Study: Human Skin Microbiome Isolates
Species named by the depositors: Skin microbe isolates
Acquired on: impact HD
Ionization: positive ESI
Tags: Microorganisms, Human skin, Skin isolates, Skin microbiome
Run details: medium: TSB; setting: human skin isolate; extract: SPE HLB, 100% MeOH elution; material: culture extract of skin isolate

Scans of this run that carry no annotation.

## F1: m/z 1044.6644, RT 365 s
m/e|Rel. Int.
1044.664|100
1041.580|1
800.481|1

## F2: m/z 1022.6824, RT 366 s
m/e|Rel. Int.
685.451|100
1022.682|87
441.266|47
686.454|38
582.411|31
469.323|30
338.224|28
227.160|28
328.177|22
451.312|22
356.235|18
554.353|18
342.194|15
909.597|14
564.399|14
681.481|13
229.103|13
1004.671|12
86.069|12
245.172|11
697.440|11
199.163|11
583.413|11
442.269|10
360.205|10
667.439|10
395.259|9
572.364|9
459.277|9
994.685|9
687.456|8
470.326|8
201.106|8
455.282|8
326.234|8
910.600|8

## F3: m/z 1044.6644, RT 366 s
m/e|Rel. Int.
1044.664|100
707.431|1

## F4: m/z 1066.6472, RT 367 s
m/e|Rel. Int.
1066.647|100
1048.639|7
1049.638|4
1045.674|3
1044.675|3
1062.632|2
729.411|2
724.462|2
1064.624|1
1063.637|1
1063.539|1
1062.714|1
1050.629|1
725.464|1
822.484|1
1031.652|1

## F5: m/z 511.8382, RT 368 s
m/e|Rel. Int.
227.160|100
201.105|75
199.164|74
86.069|70
209.174|58
328.175|47
338.222|43
229.104|41
441.266|41
283.251|40
342.198|36
102.030|34
256.250|34
356.235|33
469.326|25
185.146|20
84.017|19
130.027|18
215.085|18
213.145|17
310.227|17
210.177|16
183.092|16
245.175|16
451.311|15
339.225|15
413.266|14
200.170|14
72.052|14
267.232|14
329.182|13
170.098|13
228.163|12
395.257|11
326.235|11
154.137|11

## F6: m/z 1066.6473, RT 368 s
m/e|Rel. Int.
1066.647|100
1048.643|5
1049.645|5
1044.668|4
724.464|3
1045.673|3
1062.637|2
1022.694|1
1063.612|1
968.641|1
729.420|1
1050.673|1
1046.668|1
1063.540|1

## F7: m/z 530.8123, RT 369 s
m/e|Rel. Int.
530.810|100
474.268|52
474.769|41
372.725|35
408.719|35
362.195|18
409.221|18
86.068|14
417.723|14
362.694|10
373.225|9
418.221|9
475.265|8
510.265|7
409.721|7
399.712|6
465.767|6
269.133|5
451.278|5
373.726|5
346.212|5
465.275|4

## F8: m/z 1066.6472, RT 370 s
m/e|Rel. Int.
1066.646|100
1048.636|5
1044.663|5
1049.633|4
724.456|2
1045.676|2
684.474|2
1062.634|1
729.413|1
1050.630|1
822.450|1
1030.635|1
685.471|1
1063.638|1
1064.603|1
711.402|1
968.646|1

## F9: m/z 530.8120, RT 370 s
m/e|Rel. Int.
530.810|100
474.267|58
474.770|43
408.721|29
409.221|20
372.722|19
362.191|18
362.691|13
475.276|12
510.254|11
86.069|9
209.173|9
373.226|9
418.225|8
361.672|7
417.722|7
97.077|6
353.680|6

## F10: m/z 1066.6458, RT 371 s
m/e|Rel. Int.
1066.646|100
1048.632|7
1044.664|3
1045.675|3
1049.641|3
1063.566|2
1062.674|2
1050.634|2
724.463|2
968.655|1
1063.645|1
725.473|1
1058.675|1
729.418|1
1060.669|1
685.471|1
1046.667|1

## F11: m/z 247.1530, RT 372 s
m/e|Rel. Int.
124.063|100
148.066|22
120.057|14
107.034|12
165.095|9
154.052|9
125.069|6
121.063|5

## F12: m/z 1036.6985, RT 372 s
m/e|Rel. Int.
685.451|100
1036.697|93
441.266|45
686.454|38
596.426|31
227.160|29
483.339|27
352.240|23
465.329|21
328.177|21
370.252|18
342.193|16
554.353|16
923.612|15
695.497|14
578.415|14
1018.687|13
229.103|13
360.205|12
245.172|11
199.164|11
86.069|11
667.439|10
442.269|10
711.456|10
597.428|10
455.281|10
201.107|9
1008.704|9
326.235|9
687.458|9
1019.689|8
526.357|8
572.363|8
484.343|8
459.278|8
